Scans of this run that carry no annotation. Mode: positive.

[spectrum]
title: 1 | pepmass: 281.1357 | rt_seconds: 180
mz	rel. int. [%]
281.135	100.0
279.190	19.4
279.113	72.2
265.252	44.7
265.214	25.7
265.142	23.9
247.246	20.8
246.137	28.9
245.127	43.3
239.132	21.1
237.116	23.2
227.129	59.9
226.195	20.1
189.111	56.3
177.061	24.6
173.095	22.2
167.142	24.3
157.098	21.5
147.080	32.4
139.077	26.0
135.077	24.3
105.041	22.2

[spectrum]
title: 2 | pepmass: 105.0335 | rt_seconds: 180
mz	rel. int. [%]
105.033	100.0
104.992	13.4

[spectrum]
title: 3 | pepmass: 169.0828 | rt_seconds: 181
mz	rel. int. [%]
169.082	100.0
141.056	12.4
123.076	7.9
106.041	7.5

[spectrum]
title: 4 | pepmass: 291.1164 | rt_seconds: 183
mz	rel. int. [%]
289.092	42.4
269.999	72.9
257.152	93.2
256.156	88.1
220.042	100.0
171.117	84.7
167.036	89.8
163.066	96.6
137.132	100.0

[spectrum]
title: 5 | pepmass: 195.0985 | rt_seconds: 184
mz	rel. int. [%]
195.098	100.0
180.099	11.4
179.115	12.0
177.161	4.7
177.133	12.5
168.114	11.4
159.118	12.5
150.099	11.4
150.061	14.5
121.082	11.1
120.139	4.5
89.058	12.0

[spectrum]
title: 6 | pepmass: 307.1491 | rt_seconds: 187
mz	rel. int. [%]
307.150	100.0
305.135	4.8
291.152	2.5
289.123	2.7
286.102	1.6
281.115	2.1
275.063	1.9
265.135	1.9
251.192	2.2
247.105	2.1
237.151	3.3
231.129	1.8
228.036	2.1
211.125	2.8
193.002	1.9
155.067	1.7
139.111	1.6
108.042	1.6
107.066	1.9
97.060	2.4
95.894	1.8
91.051	3.1

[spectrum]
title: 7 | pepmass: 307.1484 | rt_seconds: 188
mz	rel. int. [%]
307.148	100.0
305.217	2.6
305.137	6.7
291.141	3.6
289.175	3.0
288.146	4.1
287.100	3.4
263.052	2.5
223.126	2.5
209.129	2.8
207.107	3.0
206.079	2.7
193.103	3.6
187.098	3.1
185.134	3.7
177.053	2.5
175.109	4.6
169.921	4.2
167.033	3.3
151.071	2.4
141.160	3.6
127.017	2.5

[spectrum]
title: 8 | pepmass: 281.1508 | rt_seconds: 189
mz	rel. int. [%]
281.148	100.0
279.072	12.1
268.083	10.0
265.246	9.8
265.143	13.2
259.051	8.9
245.235	10.4
245.193	9.7
237.153	10.1
213.089	10.1
191.000	9.1
189.014	8.9
188.110	16.2
187.106	45.1
177.129	11.5
174.096	10.7
169.086	9.4
161.098	9.2
147.084	30.3
145.089	9.1
133.071	20.7
107.047	78.6

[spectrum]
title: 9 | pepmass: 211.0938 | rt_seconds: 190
mz	rel. int. [%]
211.093	100.0
193.113	22.6
192.110	12.1
187.031	3.4
175.149	12.1
150.062	10.9
149.058	65.1
149.023	9.4
125.055	7.9
111.058	9.6
105.066	9.2
105.036	30.8
105.018	10.9

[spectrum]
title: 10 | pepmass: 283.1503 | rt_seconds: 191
mz	rel. int. [%]
283.154	100.0
265.250	12.6
265.103	7.0
247.239	15.4
234.154	6.4
195.022	7.6
187.106	15.8
185.147	6.4
171.134	9.4
165.095	6.4
165.071	6.1
164.151	6.2
163.068	10.3
141.084	6.4
139.111	7.4
137.081	7.5
127.076	8.4
114.031	8.5
111.078	10.2
109.068	6.1
105.922	7.1
105.028	10.3

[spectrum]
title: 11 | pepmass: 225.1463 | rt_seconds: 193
mz	rel. int. [%]
210.115	77.7
209.150	100.0
209.112	16.5
207.137	76.5
207.105	65.9
207.067	23.5
205.040	48.3
191.108	54.1
181.119	84.7
167.101	74.1
155.090	35.3
155.073	52.9
127.115	88.2
111.043	67.1
107.078	49.4

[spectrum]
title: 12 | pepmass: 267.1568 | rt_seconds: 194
mz	rel. int. [%]
251.163	44.6
239.153	49.4
233.136	67.5
231.134	56.6
229.025	53.0
227.063	73.5
216.030	38.6
209.118	54.2
191.097	49.4
187.138	45.8
185.121	62.6
185.072	41.0
175.150	95.2
173.048	44.6
165.139	50.6
165.075	78.3
161.134	100.0
161.093	51.8
161.060	78.3
161.010	79.5
125.041	60.3
76.036	59.0

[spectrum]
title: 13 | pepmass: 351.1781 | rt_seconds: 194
mz	rel. int. [%]
351.175	100.0
349.195	23.5
349.159	18.7
335.236	11.6
335.163	10.3
334.216	11.0
331.146	15.5
330.046	11.4
315.198	9.8
289.161	16.2
283.962	9.8
271.075	16.2
261.122	10.3
239.140	13.0
211.097	14.4
209.097	15.5
199.111	18.9
167.105	9.6
159.073	16.4
155.077	11.0
107.069	13.5
105.031	26.0

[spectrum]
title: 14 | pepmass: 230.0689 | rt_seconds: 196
mz	rel. int. [%]
230.067	81.6
225.040	6.4
215.021	63.1
214.119	5.6
213.092	8.5
212.089	15.7
212.047	7.0
208.056	6.4
207.054	14.7
207.015	4.4
197.011	36.2
181.039	10.2
178.999	11.2
163.025	21.4
160.993	23.3
150.060	19.4
150.020	4.7
149.061	36.7
145.007	5.2
135.084	4.3
106.039	10.9
105.034	100.0

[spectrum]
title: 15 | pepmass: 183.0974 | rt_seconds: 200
mz	rel. int. [%]
183.096	100.0
161.100	23.4
159.971	9.7
156.140	14.4
151.049	18.9
130.971	9.7
116.058	3.5
95.086	13.7
95.075	15.8

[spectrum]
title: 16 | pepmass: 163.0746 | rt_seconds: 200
mz	rel. int. [%]
163.072	100.0
144.113	15.0
105.033	12.3
105.021	12.3

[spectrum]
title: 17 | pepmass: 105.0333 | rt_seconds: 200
mz	rel. int. [%]
105.034	100.0
95.048	7.4

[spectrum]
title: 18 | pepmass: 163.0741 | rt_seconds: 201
mz	rel. int. [%]
155.015	50.0
146.013	72.6
131.056	72.6
105.035	100.0

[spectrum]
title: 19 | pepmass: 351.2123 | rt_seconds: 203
mz	rel. int. [%]
351.217	100.0
349.197	24.4
349.165	29.7
349.114	6.6
349.075	18.3
333.173	9.1
325.137	6.0
305.065	6.1
304.995	6.5
304.131	6.8
293.161	7.9
293.076	6.1
257.109	6.6
241.102	6.2
236.097	6.4
235.096	14.5
197.078	6.0
195.103	6.9
194.981	6.6
177.092	6.4
168.108	6.6
105.038	9.6

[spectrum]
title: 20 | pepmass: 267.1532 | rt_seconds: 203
mz	rel. int. [%]
267.156	100.0
265.118	9.2
262.304	6.6
251.173	7.3
251.126	8.5
250.110	8.3
249.107	17.0
245.056	7.3
233.114	10.1
208.155	9.5
208.103	7.6
204.103	6.1
191.103	13.2
191.083	7.6
189.112	7.5
185.128	10.6
171.056	11.8
170.073	6.2
169.091	7.6
161.075	6.4
156.976	9.2
95.051	13.2

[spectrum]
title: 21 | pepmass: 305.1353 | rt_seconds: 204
mz	rel. int. [%]
305.137	100.0
303.112	4.4
295.089	4.2
289.082	4.1
286.051	2.0
283.025	3.8
279.101	2.0
269.112	3.0
249.156	1.6
237.094	3.8
233.079	2.7
228.997	3.2
228.111	3.9
215.011	5.3
201.084	3.1
193.126	1.4
189.116	3.2
182.083	5.0
111.126	2.2
106.026	4.2

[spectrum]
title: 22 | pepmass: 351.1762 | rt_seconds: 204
mz	rel. int. [%]
349.160	33.9
347.153	21.6
335.205	31.8
333.212	91.8
329.070	20.8
321.115	21.6
293.167	22.4
293.134	29.4
281.159	36.7
275.131	22.0
263.157	22.9
255.122	28.6
237.119	26.9
236.094	36.3
235.092	100.0
235.002	26.1
224.146	23.7
209.067	20.8
207.091	24.5
207.033	21.2
192.083	21.2
145.011	25.3

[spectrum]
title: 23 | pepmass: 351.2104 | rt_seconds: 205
mz	rel. int. [%]
351.207	100.0
349.168	8.6
349.070	6.1
337.202	3.3
333.278	3.0
333.204	7.1
333.174	3.1
315.172	4.1
289.159	3.8
289.126	2.9
286.219	3.2
283.045	3.3
281.052	3.2
278.113	2.9
277.118	3.1
235.090	6.2
235.079	5.9
234.080	3.8
233.068	2.9
214.075	2.9
207.023	3.6
195.101	5.2

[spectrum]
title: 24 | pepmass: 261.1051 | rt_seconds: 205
mz	rel. int. [%]
243.136	100.0
225.140	32.5
216.125	53.7
215.026	60.0
207.065	37.5
196.997	83.8
179.109	87.5
163.108	47.5
160.994	40.0
153.085	56.2
123.075	83.8
87.042	82.5

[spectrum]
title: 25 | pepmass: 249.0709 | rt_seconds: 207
mz	rel. int. [%]
249.072	100.0
247.244	6.8
233.139	8.7
209.086	2.1
205.125	9.4
189.113	12.8
173.134	7.3
129.055	17.4
129.031	13.0
99.082	12.6
95.088	12.6

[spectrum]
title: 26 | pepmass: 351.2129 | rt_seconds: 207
mz	rel. int. [%]
351.212	100.0
349.182	24.2
349.148	17.0
349.113	9.6
333.202	8.5
333.170	9.4
333.126	5.8
331.034	7.2
299.179	6.3
269.068	5.8
263.101	6.6
251.093	8.6
249.153	12.0
233.074	5.7
219.097	6.0
207.144	5.7
165.054	6.1
150.096	7.7
141.092	6.8
137.022	7.8
129.092	7.5
105.031	6.3

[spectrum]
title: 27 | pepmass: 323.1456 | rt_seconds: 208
mz	rel. int. [%]
323.147	100.0
321.195	8.4
321.162	11.9
321.124	7.2
307.105	7.9
283.272	6.0
281.126	7.9
273.114	7.6
231.118	9.5
221.167	5.9
206.086	5.8
193.120	6.2
193.078	8.6
185.126	9.6
183.095	7.6
183.036	6.6
177.127	6.8
141.089	9.9
137.129	8.4
109.062	6.6
105.028	5.8
97.908	7.1

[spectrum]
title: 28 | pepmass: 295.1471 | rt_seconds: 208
mz	rel. int. [%]
295.145	100.0
293.171	12.4
279.219	5.9
277.154	8.9
273.055	6.0
266.150	5.1
261.148	6.8
259.216	5.1
259.120	7.3
253.043	5.7
232.127	5.4
215.031	6.8
208.022	9.1
203.166	6.7
179.105	8.7
165.104	6.9
161.104	8.2
151.116	7.2
150.102	9.1
149.127	10.8
145.104	6.8
111.079	6.4

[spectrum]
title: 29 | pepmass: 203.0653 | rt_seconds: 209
mz	rel. int. [%]
197.084	47.1
186.168	94.2
186.115	56.3
186.052	66.7
180.008	59.7
179.004	55.2
174.048	62.1
157.130	44.8
139.113	85.1
121.104	100.0
105.024	57.5
97.095	69.0
93.066	54.0

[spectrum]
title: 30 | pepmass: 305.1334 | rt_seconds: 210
mz	rel. int. [%]
305.132	100.0
303.129	16.6
303.067	8.5
301.058	11.4
286.118	12.1
283.053	13.5
260.151	8.3
259.070	10.4
247.065	8.3
237.045	9.1
231.048	9.4
207.103	7.7
203.130	14.3
175.192	7.3
170.987	10.8
165.139	11.0
163.041	10.0
140.068	11.9
137.064	10.0
123.046	14.3
111.117	9.6
97.028	14.3

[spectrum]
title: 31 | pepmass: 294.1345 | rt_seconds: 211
mz	rel. int. [%]
275.160	27.1
273.053	18.3
271.021	18.6
265.094	15.9
259.068	14.9
258.149	15.6
225.009	22.0
211.091	100.0
183.101	15.6
183.049	18.0
181.085	19.3
179.111	15.3
178.093	20.7
177.140	17.3
157.065	16.6
153.091	19.7
149.057	45.8
139.080	20.0
123.042	14.9
111.073	26.4
107.087	20.7
105.035	22.0

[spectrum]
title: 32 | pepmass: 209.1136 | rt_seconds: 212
mz	rel. int. [%]
209.111	100.0
191.038	5.2
177.055	7.6
173.134	3.9
163.111	4.0
153.092	4.6
153.073	4.5
149.106	1.0
149.061	45.7
149.016	4.6
148.986	4.6
127.076	2.9
105.036	25.8
99.045	5.2
83.050	4.0

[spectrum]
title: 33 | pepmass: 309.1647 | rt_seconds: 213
mz	rel. int. [%]
309.168	100.0
307.151	6.1
291.194	6.1
283.000	5.4
274.179	5.2
267.068	6.6
255.162	4.4
247.094	9.8
225.079	4.8
211.115	4.9
209.152	4.6
206.111	5.4
203.123	6.8
200.158	6.6
173.125	5.3
165.079	5.8
165.035	5.1
156.112	5.2
155.091	6.1
152.966	4.6
149.038	4.8
115.078	4.6

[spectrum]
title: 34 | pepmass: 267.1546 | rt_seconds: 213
mz	rel. int. [%]
267.154	100.0
265.136	5.1
261.078	6.0
257.067	6.1
251.100	6.9
249.145	10.6
249.123	5.9
249.099	5.7
213.040	6.8
211.119	5.9
205.108	6.4
193.085	6.0
191.110	5.1
189.123	8.0
169.050	6.8
151.117	5.0
143.086	7.0
141.092	6.3
134.881	8.9
125.022	6.5
95.093	8.6
95.076	7.7

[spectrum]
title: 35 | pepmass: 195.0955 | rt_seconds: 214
mz	rel. int. [%]
195.093	100.0
177.118	10.3
155.070	10.8
135.103	11.9
113.101	11.2
105.033	11.6

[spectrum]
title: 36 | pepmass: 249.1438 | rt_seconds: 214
mz	rel. int. [%]
249.142	100.0
231.181	7.0
215.020	9.6
213.065	14.3
189.077	17.1
183.064	8.7
180.086	16.3
179.006	9.0
165.030	3.1
123.084	14.9
119.084	15.7
99.078	17.1

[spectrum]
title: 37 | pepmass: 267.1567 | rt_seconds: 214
mz	rel. int. [%]
267.155	100.0
265.147	4.5
265.109	11.0
265.061	7.8
249.182	8.3
249.138	7.2
248.123	10.1
241.166	4.5
241.036	6.6
231.284	6.6
225.184	6.0
221.157	9.6
220.063	9.0
209.114	28.3
209.079	10.2
208.108	6.3
191.144	5.4
170.053	8.0
133.106	10.8
127.073	8.3
105.031	7.2
95.080	9.8

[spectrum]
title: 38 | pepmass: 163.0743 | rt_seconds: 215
mz	rel. int. [%]
163.072	100.0
160.034	11.7
106.042	12.4
105.034	29.0
104.978	15.4
102.099	12.9

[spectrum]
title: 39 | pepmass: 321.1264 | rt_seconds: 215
mz	rel. int. [%]
319.160	35.9
319.133	100.0
319.090	68.5
319.059	58.7
299.107	35.9
294.082	60.9
285.101	53.2
279.238	68.5
277.150	31.5
276.153	53.2
269.156	52.2
249.106	50.0
237.135	27.2
235.137	40.2
227.163	58.7
207.099	46.7
187.115	55.4
177.144	60.9
121.033	72.8

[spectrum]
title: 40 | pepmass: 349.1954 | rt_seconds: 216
mz	rel. int. [%]
349.198	100.0
347.255	6.1
347.211	10.5
347.152	8.8
333.131	6.2
331.227	7.4
313.191	6.8
313.144	6.1
293.138	5.6
275.190	5.8
267.090	5.4
251.051	5.4
227.169	5.2
217.115	5.5
211.092	5.1
189.105	5.1
169.048	5.2
153.095	6.0
153.059	7.0
151.109	5.3
109.064	7.2
101.056	5.5

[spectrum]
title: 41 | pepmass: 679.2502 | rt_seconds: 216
mz	rel. int. [%]
466.748	2.4
367.137	5.0
366.135	30.1
365.185	4.6
365.133	100.0
365.045	4.4
363.176	6.6
353.157	2.8
351.202	2.7
349.151	3.0
339.121	2.6
338.106	10.2
337.102	63.0
319.144	2.5
205.044	2.6
201.059	2.7
176.107	2.5
171.040	2.6
125.058	2.5
117.062	2.6
95.091	2.5
92.056	2.5

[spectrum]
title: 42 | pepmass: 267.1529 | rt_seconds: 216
mz	rel. int. [%]
265.138	50.0
263.118	52.7
251.223	34.5
251.203	27.3
249.182	45.4
249.121	100.0
249.033	45.4
244.164	41.8
243.088	63.6
238.076	37.3
233.153	40.9
223.142	40.9
205.202	60.9
167.109	39.1
117.043	30.9
109.089	43.6
95.088	46.3

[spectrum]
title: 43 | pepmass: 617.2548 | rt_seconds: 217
mz	rel. int. [%]
615.237	36.7
567.177	28.1
476.158	31.2
469.240	32.1
428.110	27.1
415.193	49.2
405.187	65.8
372.169	30.2
365.130	49.7
337.099	100.0
331.180	28.1
319.090	27.6
305.097	40.2
303.118	82.9
289.203	36.2
265.069	30.6
180.990	62.8
157.103	42.2
134.065	30.2
122.994	32.1
107.084	35.2
99.045	33.2

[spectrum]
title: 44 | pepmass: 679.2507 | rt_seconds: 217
mz	rel. int. [%]
677.265	2.1
367.174	3.1
367.141	2.3
367.118	3.6
366.136	18.4
366.087	2.6
365.182	6.4
365.133	100.0
364.144	3.9
363.189	2.6
349.194	2.6
339.099	4.6
338.101	12.6
337.100	57.4
329.174	2.4
219.135	2.1
197.150	2.0

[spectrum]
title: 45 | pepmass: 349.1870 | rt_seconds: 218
mz	rel. int. [%]
347.256	28.5
347.224	30.8
347.184	100.0
333.306	29.7
333.198	26.2
315.189	27.9
309.066	27.9
301.216	26.2
301.167	47.1
294.204	27.9
285.104	26.8
283.199	36.0
279.041	27.3
233.058	33.7
221.105	33.7
193.092	47.1
149.058	42.4
109.060	39.5
105.043	44.8
105.030	36.0
99.041	34.9
95.089	49.4

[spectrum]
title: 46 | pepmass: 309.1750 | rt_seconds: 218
mz	rel. int. [%]
309.172	100.0
307.263	19.4
307.148	55.6
307.070	23.3
293.193	30.6
293.145	27.6
292.211	20.7
291.176	15.9
275.196	14.7
259.059	24.1
225.103	21.6
215.168	15.5
211.180	21.1
211.127	16.4
205.114	14.2
199.088	40.1
175.126	21.6
173.130	28.9
169.125	17.7
156.087	25.0
121.011	29.3
105.035	29.3

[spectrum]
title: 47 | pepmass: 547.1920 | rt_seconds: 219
mz	rel. int. [%]
339.167	2.0
338.107	20.0
337.168	3.3
337.103	100.0
337.019	3.0
234.067	3.5
233.075	11.3
233.035	2.3

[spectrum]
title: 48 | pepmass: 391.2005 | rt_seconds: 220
mz	rel. int. [%]
391.199	100.0
389.253	80.7
389.194	29.8
389.168	34.4
374.190	17.3
371.150	11.9
355.206	14.7
347.985	11.1
293.186	10.5
275.322	12.9
246.141	9.9
245.125	12.9
243.109	12.5
233.082	20.5
198.113	9.7
191.066	11.7
168.040	12.9
167.038	13.1
167.014	11.3
155.115	12.5
149.026	11.5
148.991	14.7

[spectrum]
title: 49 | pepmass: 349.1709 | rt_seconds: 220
mz	rel. int. [%]
347.246	32.7
347.182	100.0
347.045	18.1
331.166	19.9
313.155	11.7
311.208	18.1
306.195	24.0
306.172	27.5
305.100	17.5
299.113	22.8
293.208	33.9
287.142	33.9
285.066	14.0
238.996	25.1
233.077	36.3
207.097	35.7
206.181	10.5
166.013	11.1
165.115	31.0
160.990	19.3
105.023	25.1
95.083	39.2

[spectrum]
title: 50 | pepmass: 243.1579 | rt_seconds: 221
mz	rel. int. [%]
228.248	11.0
227.794	9.6
227.104	15.1
227.046	15.6
225.137	14.7
210.865	7.8
209.151	81.6
203.124	20.2
191.148	100.0
173.136	18.3
167.110	26.6
153.096	22.5
132.098	38.1
121.104	21.1
119.085	26.6
109.063	22.9
109.042	5.5
99.062	16.5
99.047	51.9
93.072	39.0
91.053	19.7
85.069	31.2

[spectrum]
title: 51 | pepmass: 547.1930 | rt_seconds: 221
mz	rel. int. [%]
545.248	2.3
359.180	2.7
339.119	3.8
339.099	2.4
338.107	18.8
337.104	100.0
277.087	2.1
234.080	3.6
233.074	10.5

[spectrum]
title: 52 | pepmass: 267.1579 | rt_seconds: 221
mz	rel. int. [%]
267.154	100.0
265.140	7.7
265.078	9.3
250.165	10.7
249.166	6.2
249.137	6.0
245.062	7.6
242.037	5.2
235.064	9.9
233.068	9.1
226.966	10.6
225.084	8.2
211.113	7.1
205.156	5.4
199.057	6.5
179.003	7.4
173.112	8.4
168.112	7.6
139.120	5.5
127.108	9.0
109.098	5.0
95.086	12.1

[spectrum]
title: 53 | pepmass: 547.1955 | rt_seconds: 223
mz	rel. int. [%]
483.107	2.6
366.138	3.2
359.185	2.7
351.222	3.1
351.192	4.0
348.110	2.7
339.108	5.8
338.105	25.9
338.047	6.8
337.103	100.0
337.026	6.6
336.212	2.4
307.093	2.5
290.171	2.8
273.122	2.5
261.101	2.7
237.114	4.1
235.076	2.6
234.117	3.7
233.077	16.3
203.088	3.3
155.093	2.7

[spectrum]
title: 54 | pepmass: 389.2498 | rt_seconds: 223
mz	rel. int. [%]
389.250	100.0
387.182	10.9
387.136	18.1
370.134	8.1
369.139	9.3
365.065	7.8
351.134	19.9
291.075	13.8
269.080	8.6
233.076	8.1
229.131	11.2
217.082	20.4
215.069	13.2
208.097	9.5
195.100	8.9
185.066	8.1
181.081	9.5
175.037	9.3
174.052	9.9
167.067	11.4
149.021	14.9
99.079	7.8

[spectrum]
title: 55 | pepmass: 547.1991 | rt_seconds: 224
mz	rel. int. [%]
351.203	2.2
339.105	2.9
338.104	19.4
337.101	100.0
336.993	2.6
335.197	2.4
335.165	2.6
233.076	12.5

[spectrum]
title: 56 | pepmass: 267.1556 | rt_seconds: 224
mz	rel. int. [%]
267.154	100.0
265.136	9.4
259.077	8.8
256.061	16.7
249.155	7.2
248.143	5.3
243.045	6.9
238.046	4.5
233.134	5.5
233.044	7.6
232.170	8.5
225.156	8.6
224.163	6.6
201.129	7.5
189.085	4.3
179.150	5.8
174.072	10.5
172.120	5.0
171.113	7.6
167.115	6.9
105.074	11.7
95.052	9.4

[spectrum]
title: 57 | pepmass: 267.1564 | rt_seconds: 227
mz	rel. int. [%]
265.254	36.8
265.143	40.8
259.077	44.7
251.195	46.0
249.136	71.0
249.102	75.0
244.031	63.2
240.035	52.6
237.119	82.9
231.119	85.5
207.003	48.7
198.045	42.1
192.085	28.9
190.124	28.9
189.125	73.7
189.019	71.0
122.108	67.1
109.100	44.7
99.085	100.0
95.052	68.4

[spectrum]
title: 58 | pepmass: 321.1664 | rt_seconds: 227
mz	rel. int. [%]
321.168	100.0
319.186	23.1
319.149	14.7
319.040	9.2
279.103	11.2
277.212	9.7
262.112	17.2
261.159	11.9
259.084	13.2
256.907	10.9
251.071	11.7
249.143	10.4
238.130	13.7
221.112	12.2
217.087	11.7
214.053	10.7
203.071	11.4
197.009	12.9
179.065	12.9
164.058	15.7
143.107	18.7
111.084	13.7

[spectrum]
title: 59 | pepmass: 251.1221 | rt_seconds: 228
mz	rel. int. [%]
251.126	100.0
241.861	1.9
234.110	2.1
223.105	6.6
207.055	6.2
193.098	11.4
191.104	10.1
189.145	8.2
189.053	6.6
99.083	4.0
99.039	2.5

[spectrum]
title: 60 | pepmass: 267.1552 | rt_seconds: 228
mz	rel. int. [%]
267.152	100.0
265.258	8.7
265.185	18.6
265.151	18.2
251.157	8.2
249.121	19.2
248.175	8.2
245.064	10.6
243.013	5.7
233.109	7.4
209.148	9.9
189.126	11.0
184.882	11.6
149.097	8.2
137.000	9.5
136.952	9.9
121.100	10.4
117.078	8.0
109.053	7.2
105.071	13.1
104.994	9.5
93.072	11.4

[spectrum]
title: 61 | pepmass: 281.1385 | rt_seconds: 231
mz	rel. int. [%]
279.194	32.2
279.175	26.0
265.246	50.8
262.153	44.1
252.965	20.9
245.148	43.5
245.114	23.2
235.139	30.5
234.152	19.8
227.194	25.4
217.144	29.9
205.086	100.0
205.057	23.2
193.192	20.3
190.068	35.0
176.154	39.0
153.090	26.0
151.151	36.7
149.063	39.5
131.082	33.3
111.122	39.5
95.082	27.7

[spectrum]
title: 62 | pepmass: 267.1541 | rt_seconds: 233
mz	rel. int. [%]
267.154	100.0
249.178	17.4
249.150	28.5
245.110	19.8
245.016	12.3
239.151	12.3
223.117	19.8
213.079	14.1
206.161	10.5
189.127	17.7
181.122	17.7
167.016	10.5
164.104	17.4
149.095	14.4
131.092	8.4
129.075	15.0
127.097	16.5
93.053	17.4

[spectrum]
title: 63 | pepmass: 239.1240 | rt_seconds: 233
mz	rel. int. [%]
239.121	100.0
223.132	7.0
217.044	8.2
181.097	7.5
163.071	34.4
161.120	12.7
145.043	7.2
140.038	6.0
135.079	7.0
117.085	4.7
106.040	9.0
105.034	8.4

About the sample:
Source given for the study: environmental samples
Instrument: maXis
Study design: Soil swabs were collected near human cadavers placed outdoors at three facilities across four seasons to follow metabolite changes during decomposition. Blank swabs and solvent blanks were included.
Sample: treatment: cadaver decomposition; setting: semi-arid steppe facility; method: reverse phase C18, positive ESI, maXis II; material: soil swab near human cadaver
Project: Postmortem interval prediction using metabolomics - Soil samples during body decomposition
